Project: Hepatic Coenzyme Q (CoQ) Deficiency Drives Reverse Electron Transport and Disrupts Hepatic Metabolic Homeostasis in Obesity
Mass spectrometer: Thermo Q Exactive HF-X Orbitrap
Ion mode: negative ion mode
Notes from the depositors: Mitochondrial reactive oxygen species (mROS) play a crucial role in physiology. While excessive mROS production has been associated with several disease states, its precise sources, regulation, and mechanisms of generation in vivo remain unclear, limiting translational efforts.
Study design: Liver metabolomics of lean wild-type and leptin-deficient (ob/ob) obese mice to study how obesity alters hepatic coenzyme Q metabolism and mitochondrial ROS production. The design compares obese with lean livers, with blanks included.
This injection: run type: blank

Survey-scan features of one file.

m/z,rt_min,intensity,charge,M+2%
177.983,3.68,6.8e3,-,-
137.905,3.68,6.7e3,-,-
161.885,3.71,2.5e4,-,-
140.957,3.71,1.8e4,-,-
510.935,3.71,1.4e4,-,-
314.945,3.71,1.0e4,-,-
213.186,3.71,1.0e4,-,-
141.432,3.71,8.7e3,-,-
236.977,3.71,7.6e3,-,-
98.949,3.71,7.3e3,-,-
246.805,3.71,7.0e3,-,-
140.986,3.73,5.5e4,-,-
450.980,3.73,2.1e4,-,-
216.944,3.73,2.0e4,-,-
240.876,3.73,9.4e3,-,-
188.111,3.73,8.8e3,-,-
202.860,3.73,6.7e3,-,-
174.955,3.76,5.2e4,-,-
434.949,3.76,2.0e4,-,-
181.960,3.76,1.3e4,-,-
300.002,3.76,1.1e4,-,-
150.112,3.76,1.1e4,-,-
178.842,3.76,8.6e3,-,-
140.787,3.76,7.3e3,-,-
179.948,3.76,7.1e3,-,-
74.962,3.76,6.8e3,-,-
94.998,3.76,6.7e3,-,-
205.851,3.76,6.7e3,-,-
156.999,3.78,1.1e4,-,-
157.006,3.78,8.4e3,-,-
256.961,3.78,7.8e3,-,-
141.078,3.80,2.3e4,-,-
336.776,3.80,1.3e4,-,-
574.965,3.80,1.1e4,-,-
141.092,3.80,8.9e3,-,-
182.811,3.80,8.7e3,-,-
78.919,3.80,6.9e3,-,-
132.924,3.82,9.1e3,-,-
301.011,3.82,8.2e3,-,-
422.998,3.82,8.0e3,-,-
250.982,3.82,7.7e3,-,-
136.834,3.82,7.7e3,-,-
174.955,3.84,4.2e4,-,-
134.895,3.84,1.8e4,-,-
464.016,3.84,8.6e3,-,-
211.884,3.84,7.9e3,-,-
396.984,3.84,6.2e3,-,-
150.002,3.84,5.6e3,-,-
150.948,3.86,1.1e4,-,-
134.923,3.86,1.0e4,-,-
140.991,3.86,1.0e4,-,-
178.843,3.86,9.1e3,-,-
178.985,3.86,8.9e3,-,-
344.958,3.86,8.6e3,-,-
192.959,3.86,8.6e3,-,-
176.997,3.86,6.8e3,-,-
250.846,3.86,6.8e3,-,-
179.038,3.89,5.6e4,-,-
181.917,3.89,4.5e4,-,-
141.078,3.89,2.1e4,-,-
189.838,3.89,1.2e4,-,-
316.979,3.89,1.1e4,-,-
145.077,3.89,1.0e4,-,-
290.971,3.89,9.8e3,-,-
166.016,3.89,9.0e3,-,-
276.714,3.89,8.8e3,-,-
375.996,3.89,8.6e3,-,-
138.971,3.89,7.9e3,-,-
330.663,3.89,7.6e3,-,-
96.936,3.89,6.4e3,-,-
140.997,3.89,5.8e3,-,-
141.913,3.89,5.5e3,-,-
340.995,3.93,1.1e4,-,-
134.809,3.93,7.9e3,-,-
492.962,3.93,6.8e3,-,-
140.863,3.93,4.9e3,-,-
134.952,3.99,1.0e4,-,-
141.248,3.99,5.3e3,-,-
140.925,4.01,3.3e4,-,-
233.979,4.01,5.7e3,-,-
141.110,4.03,1.9e4,-,-
180.813,4.03,1.4e4,-,-
180.935,4.03,9.5e3,-,-
140.952,4.03,6.9e3,-,-
257.768,4.03,6.8e3,-,-
302.948,4.06,9.2e3,-,-
98.949,4.06,5.9e3,-,-
159.103,4.08,5.9e3,-,-
140.942,4.08,5.7e3,-,-
176.083,4.08,5.2e3,-,-
243.162,4.08,5.1e3,-,-
212.075,4.11,1.2e4,-,-
294.179,4.11,8.1e3,-,-
440.950,4.11,7.9e3,-,-
170.073,4.11,7.4e3,-,-
141.083,4.11,7.4e3,-,-
280.820,4.11,7.2e3,-,-
360.821,4.11,6.9e3,-,-
329.988,4.11,6.6e3,-,-
178.980,4.11,6.4e3,-,-
